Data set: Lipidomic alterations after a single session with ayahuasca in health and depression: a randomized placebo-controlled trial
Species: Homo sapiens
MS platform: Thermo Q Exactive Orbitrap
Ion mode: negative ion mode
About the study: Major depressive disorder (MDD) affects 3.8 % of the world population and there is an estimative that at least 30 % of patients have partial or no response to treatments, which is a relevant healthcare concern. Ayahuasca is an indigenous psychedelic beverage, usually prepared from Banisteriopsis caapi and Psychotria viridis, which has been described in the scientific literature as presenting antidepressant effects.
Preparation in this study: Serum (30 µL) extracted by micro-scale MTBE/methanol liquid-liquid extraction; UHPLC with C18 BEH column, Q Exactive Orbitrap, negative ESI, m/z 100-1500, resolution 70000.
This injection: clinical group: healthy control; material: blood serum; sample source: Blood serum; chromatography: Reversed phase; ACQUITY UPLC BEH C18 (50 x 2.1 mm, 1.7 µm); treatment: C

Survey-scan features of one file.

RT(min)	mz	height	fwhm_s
0.88	375.1783	3.3e5	4
0.88	236.1051	2.7e5	5
0.88	269.1311	2.6e5	4
0.88	478.9336	2.2e5	22
0.88	141.0612	2.1e5	11
0.88	125.9000	1.2e5	10
0.88	187.1339	9.9e4	9
0.88	139.0765	7.5e4	8
0.90	146.9827	2.4e5	4
0.90	213.0256	1.8e5	49
0.90	378.1527	1.5e5	4
0.90	469.0288	1.3e5	18
0.90	172.9655	8.6e4	7
0.90	212.8347	7.1e4	8
0.91	151.0259	3.4e5	4
0.91	239.1287	3.1e5	7
0.91	140.9734	1.8e5	6
0.91	221.1545	1.8e5	5
0.91	496.8898	1.7e5	25
0.91	304.9641	1.6e5	26
0.91	201.0380	1.3e5	4
0.91	257.0518	8.0e4	24
0.91	334.9382	7.6e4	4
0.91	393.1714	7.4e4	9
0.91	398.9271	6.8e4	13
0.92	474.8536	2.2e5	35
0.92	356.9749	1.5e5	5
0.92	195.1389	9.7e4	10
0.92	340.9668	9.2e4	5
0.92	452.0720	8.5e4	25
0.93	316.9242	1.5e5	57
0.93	415.8866	1.0e5	35
0.93	534.8201	1.0e5	34
0.93	436.8572	7.7e4	8
0.93	113.0608	7.6e4	19
0.94	418.9669	1.9e5	21
0.94	243.0617	1.8e5	4
0.94	306.0263	1.8e5	28
0.94	373.0102	9.6e4	22
0.94	225.0615	8.8e4	6
0.96	101.0244	3.6e5	5
0.96	131.0349	2.5e5	5
0.96	140.9717	2.2e5	7
0.96	224.0231	2.1e5	25
0.96	262.9895	2.1e5	7
0.96	279.0389	1.8e5	4
0.96	321.0801	1.3e5	4
0.96	263.0178	1.2e5	4
0.96	306.0578	1.1e5	6
0.96	388.0292	8.0e4	23
0.97	199.0378	4.4e5	4
0.97	163.0611	1.6e5	4
0.97	149.0454	1.3e5	5
0.97	201.0344	1.2e5	3
0.97	249.1494	7.4e4	15
0.98	291.0075	1.9e5	27
0.98	209.0042	1.8e5	27
0.98	221.0666	1.3e5	7
0.98	165.0411	1.2e5	6
0.98	195.0867	8.4e4	5
0.98	209.0669	8.3e4	8
0.98	139.0230	7.4e4	12
0.99	358.9451	2.9e5	28
0.99	265.1479	2.7e5	4
0.99	169.1233	1.8e5	7
0.99	181.0711	9.9e4	9
0.99	219.0070	8.5e4	10
0.99	206.0102	7.2e4	4
0.99	311.2226	7.0e4	13
0.99	287.0444	6.8e4	73
1.00	135.0313	3.6e5	4
1.00	467.1917	2.4e5	4
1.00	440.9487	1.6e5	17
1.00	217.0479	1.3e5	4
1.00	208.9848	1.3e5	6
1.00	141.0259	1.1e5	29
1.00	352.9286	8.4e4	39
1.00	407.1708	8.3e4	4
1.00	215.1650	7.3e4	12
1.00	184.0978	7.0e4	7
1.00	371.1696	6.8e4	4
1.02	136.0165	1.7e5	7
1.02	433.2077	9.0e4	8
1.02	155.1076	8.4e4	35
1.03	421.1866	2.8e5	4
1.03	140.9736	1.6e5	7
1.04	277.1079	2.4e5	4
1.04	375.1806	1.3e5	5
1.04	239.0956	7.9e4	21
1.04	331.1761	7.4e4	21
1.04	357.1915	6.9e4	35
1.05	274.9716	4.3e5	66
1.05	297.1343	2.4e5	5
1.05	115.9207	2.0e5	117
1.05	514.3236	1.9e5	5
1.05	332.8837	1.3e5	54
1.05	262.0698	1.2e5	7
1.05	333.1108	9.5e4	5
1.05	463.0121	9.4e4	32
1.05	175.0974	8.2e4	67
1.07	453.1682	1.9e5	6
1.07	487.3055	1.4e5	4
1.07	254.9065	1.2e5	110
1.07	357.1552	1.2e5	6
1.07	393.1712	9.1e4	9
1.07	265.0442	8.6e4	6
1.07	172.9653	8.6e4	11
1.08	112.0517	1.5e5	4
1.08	333.2071	7.0e4	4
1.09	307.9929	2.1e5	52
1.09	125.9000	9.2e4	10
1.10	297.0079	1.3e5	21
1.10	396.1459	9.5e4	12
1.10	416.8838	8.8e4	33
1.12	793.3805	1.9e5	5
1.12	285.0857	1.2e5	9
1.12	375.1661	7.9e4	30
1.12	275.9712	7.6e4	27
1.13	146.9719	1.3e5	10
1.13	158.0610	1.2e5	5
1.13	334.9925	9.3e4	64
1.13	796.3541	7.3e4	4
1.13	270.9261	6.9e4	53
1.15	150.0017	3.3e5	8
1.15	519.2231	1.0e5	4
1.15	215.0649	7.2e4	5
1.17	246.0746	2.2e5	7
1.17	170.0433	1.4e5	7
1.17	271.2279	1.2e5	14
1.17	249.0490	1.1e5	8
1.17	147.0450	7.2e4	10
1.18	198.0746	1.9e5	10
1.18	196.0588	1.9e5	5
1.19	114.0560	3.3e5	6
1.20	219.1057	2.9e5	4
1.20	407.1871	9.1e4	15
1.20	125.8997	9.1e4	11
1.20	295.2277	6.9e4	7
1.21	227.0648	2.4e5	10
1.21	197.1546	2.0e5	7
1.21	410.1618	1.0e5	11
1.23	230.0392	4.1e5	10
1.23	153.0921	9.0e4	26
1.24	445.1866	3.3e5	5
1.24	189.0128	2.1e5	13
1.24	127.0512	1.1e5	8
1.24	219.0070	7.6e4	10
1.25	203.0201	1.6e5	9
1.25	186.0383	9.1e4	18
1.25	174.0882	7.6e4	7
1.26	141.0113	3.9e5	22
1.26	719.3437	3.2e5	6
1.26	722.3182	1.8e5	5
1.26	467.3119	1.3e5	5
1.28	137.0275	4.6e5	130
1.28	695.2985	1.2e5	4
1.28	415.2334	8.4e4	19
1.28	128.0353	7.9e4	21
1.28	150.9887	7.0e4	27
1.28	214.9685	7.0e4	16
1.28	197.1182	6.8e4	44
1.29	141.0624	1.8e5	6
1.29	104.0354	9.7e4	10
1.29	172.9500	8.5e4	31
1.29	161.9939	7.7e4	16
1.30	758.0466	2.6e5	5
1.30	352.9486	1.3e5	53
1.30	755.0712	8.3e4	4
1.31	223.1702	1.7e5	6
1.31	118.0510	1.3e5	17
1.33	337.2049	7.2e4	4
1.34	146.9597	1.3e5	20
1.35	203.0282	1.8e5	13
1.37	172.9500	8.7e4	10
1.40	140.9732	1.6e5	9
1.40	430.8607	1.2e5	21
1.40	162.9398	9.6e4	14
1.40	761.3534	8.6e4	4
1.40	434.8862	8.4e4	22
1.40	625.1632	8.1e4	4
1.40	396.9832	7.3e4	5
1.40	424.1775	7.1e4	8
1.40	275.9711	7.1e4	5
1.40	537.3463	7.0e4	22
1.40	215.1651	6.9e4	48
1.41	330.9015	2.2e5	22
1.41	270.9350	2.0e5	14
1.41	238.9939	1.9e5	11
1.41	412.9046	1.8e5	13
1.41	374.9194	1.1e5	13
1.41	172.9656	9.5e4	27
1.41	494.9077	7.8e4	13
1.42	320.9968	2.8e5	15
1.42	146.9719	1.6e5	22
1.42	352.9379	1.4e5	10
1.42	142.9751	1.4e5	9
1.44	533.2756	1.6e5	5
1.44	408.8788	1.4e5	13
1.44	402.9996	1.2e5	19
1.44	216.9188	6.9e4	10
1.45	689.1758	1.0e5	4
1.45	450.8350	6.9e4	12
1.46	249.1495	9.0e4	26
1.49	144.0277	2.5e5	42
1.49	753.1886	1.1e5	5
1.50	293.9454	8.1e4	62
1.55	141.0118	3.3e5	28
1.55	431.1833	1.1e5	4
1.55	116.0798	7.9e4	27
1.56	469.1396	2.2e5	6
1.57	225.1859	3.6e5	8
1.57	406.9359	8.2e4	36
1.57	499.1712	7.7e4	4
1.57	290.1688	7.2e4	10
1.58	293.1246	3.5e5	5
1.58	236.9529	8.1e4	41
1.58	234.1024	7.3e4	3
1.60	172.9499	7.7e4	9
1.61	211.9311	7.0e4	23
1.63	442.8663	8.4e4	25
1.65	141.0630	1.1e5	10
1.65	334.9382	7.3e4	24
1.66	294.8881	2.0e5	53
1.67	470.2792	7.0e4	22
1.70	457.2352	1.3e5	5
1.70	385.9701	1.2e5	15
1.70	394.9022	7.1e4	17
1.71	289.9085	1.0e5	27
1.71	294.9424	8.5e4	25
1.71	299.1497	8.0e4	59
1.71	172.9499	7.8e4	7
1.72	434.8611	4.1e5	64
1.72	469.8852	1.6e5	27
1.72	251.1481	7.5e4	151
1.75	470.8277	7.4e4	25
1.75	236.9921	7.4e4	62
1.76	365.8885	8.1e4	32
1.76	131.0613	7.8e4	16
1.76	519.2400	7.6e4	10
1.77	278.0005	2.7e5	64
1.77	130.9921	9.1e4	22
1.77	270.8984	7.9e4	30
1.78	371.8680	1.5e5	25
1.78	221.0666	8.2e4	8
1.78	412.8736	7.5e4	24
1.80	355.9776	4.5e5	64
1.80	346.8784	2.5e5	28
1.80	433.9548	1.2e5	47
1.80	253.2172	1.1e5	41
1.80	172.9500	8.5e4	10
1.80	336.8936	7.3e4	48
1.81	364.8889	3.6e5	28
1.81	312.8986	2.3e5	53
1.81	287.9114	2.1e5	44
1.81	433.2354	1.0e5	6
1.81	172.9656	7.8e4	4
1.81	229.1079	7.5e4	19
1.82	293.8910	2.9e5	64
1.82	373.8973	1.5e5	22
1.82	512.8382	1.3e5	13
1.82	190.8945	1.3e5	53
1.82	443.2601	1.2e5	10
1.82	364.9281	6.9e4	51
1.82	350.8500	6.8e4	22
1.83	334.8964	1.9e5	24
1.83	146.9597	1.3e5	13
1.83	314.8732	1.1e5	28
1.83	494.8276	1.0e5	10
1.83	436.8580	7.9e4	13
1.83	274.8792	6.8e4	16
1.83	516.8092	6.8e4	7
1.85	147.9629	1.8e5	56
1.85	546.2588	1.3e5	50
1.85	147.0129	7.2e4	53
1.86	146.9721	1.4e5	5
1.87	141.0106	4.7e5	18
1.87	148.9700	2.8e5	58
1.87	146.9193	6.9e4	5
1.88	230.0279	1.7e5	11
1.88	417.3219	8.5e4	86
1.90	118.9695	3.0e5	8
1.90	171.0274	1.1e5	5
1.90	560.9366	9.5e4	6
1.91	500.9699	4.6e5	4
1.91	463.0121	4.3e5	5
1.91	582.9735	2.8e5	4
1.91	255.9601	2.5e5	11
1.91	545.0150	1.9e5	5
1.91	129.9758	1.8e5	4
1.91	364.9509	1.4e5	6
1.91	492.9904	1.3e5	4
1.91	426.9330	1.2e5	5
1.91	410.9873	1.2e5	4
1.91	359.1708	1.1e5	10
1.91	574.9928	8.9e4	3
1.91	176.9290	7.8e4	9
1.91	382.9150	7.7e4	13
1.91	225.9943	7.7e4	4
1.91	213.1132	7.5e4	42
1.91	496.8344	7.1e4	3
1.91	357.1917	6.8e4	18
1.92	263.0122	4.1e5	4
1.92	362.9815	3.7e5	4
1.92	485.0028	3.5e5	4
1.92	537.0164	3.4e5	4
1.92	282.9480	3.4e5	4
1.92	427.0183	3.2e5	4
1.92	280.9787	2.7e5	5
1.92	194.9397	2.5e5	9
1.92	301.2172	2.5e5	4
1.92	715.0383	2.4e5	4
1.92	582.9188	2.2e5	4
1.92	509.0209	1.9e5	3
1.92	444.9846	1.9e5	4
1.92	256.9579	1.9e5	20
1.92	604.9552	1.8e5	4
1.92	567.0055	1.5e5	4
1.92	664.9214	1.5e5	4
1.92	282.9754	1.3e5	4
1.92	440.8944	1.3e5	5
1.92	238.9939	1.3e5	10
1.92	240.9452	1.3e5	16
1.92	331.0001	1.1e5	4
1.92	337.2360	1.0e5	13
1.92	155.0323	1.0e5	5
1.92	518.8718	1.0e5	5
1.92	364.9781	9.8e4	5
1.92	194.9885	8.9e4	6
1.92	390.0000	8.5e4	3
1.92	366.9931	8.2e4	8
1.92	660.8956	7.6e4	4
1.92	322.9480	7.4e4	4
1.93	181.0093	3.3e5	6
1.93	127.9964	2.4e5	7
1.93	496.8897	2.4e5	8
1.93	314.9820	1.9e5	9
1.93	578.8925	1.5e5	7
1.93	198.9755	1.4e5	6
1.93	344.9300	1.3e5	4
1.93	327.0002	1.2e5	9
1.93	125.9000	1.1e5	5
1.93	374.9196	9.2e4	9
1.93	616.8231	8.7e4	12
1.93	301.1292	8.3e4	25
1.93	283.1913	7.6e4	16
1.93	416.8840	7.3e4	20
1.94	336.9096	4.5e5	9
1.94	414.8868	4.4e5	52
1.94	174.0018	1.2e5	6
1.94	284.9902	1.2e5	5
1.94	393.1713	9.0e4	9
1.94	436.8692	8.8e4	5
1.94	183.0046	8.8e4	53
1.94	371.1699	7.1e4	27
1.96	144.0276	2.0e5	13
1.96	556.8562	1.6e5	13
1.96	396.8760	1.6e5	10
1.96	638.8585	9.7e4	6
1.96	474.9079	8.8e4	27
1.96	176.9836	7.6e4	24
1.96	225.1131	7.5e4	50
1.96	256.9648	7.1e4	16
1.97	197.9631	3.3e5	11
1.97	401.2179	8.0e4	29
1.98	231.1752	9.6e4	7
1.98	149.0606	7.8e4	85
1.99	467.3126	1.4e5	4
1.99	183.0329	6.9e4	28
2.01	489.2760	7.4e4	4
2.04	247.1700	1.2e5	5
2.06	146.9717	1.4e5	8
2.08	231.9433	9.4e4	12
2.08	172.9500	7.6e4	14
2.09	214.9685	7.6e4	63
2.09	357.1916	7.5e4	70
2.09	350.8500	7.1e4	15
2.14	175.0974	8.2e4	24
2.15	309.2049	9.2e4	7
2.18	235.9209	8.2e4	81
2.18	347.8780	6.8e4	12
2.19	172.9656	8.4e4	10
2.19	219.0071	8.3e4	59
2.20	141.0113	2.8e5	7
2.22	172.9500	8.1e4	10
2.23	434.8611	4.3e5	82
2.23	141.0616	1.3e5	6
2.23	156.9514	9.6e4	75
2.23	274.8794	8.3e4	23
2.23	550.7686	6.8e4	75
2.24	141.0112	3.1e5	7
2.24	330.9557	1.3e5	101
2.24	142.9097	8.6e4	33
2.25	409.2357	1.1e5	8
2.28	140.9726	1.5e5	6
2.28	334.9926	9.6e4	64
2.29	270.9350	1.5e5	9
2.29	412.9046	1.3e5	9
2.30	320.9968	1.7e5	10
2.30	142.9750	1.1e5	7
2.30	408.8789	9.2e4	12
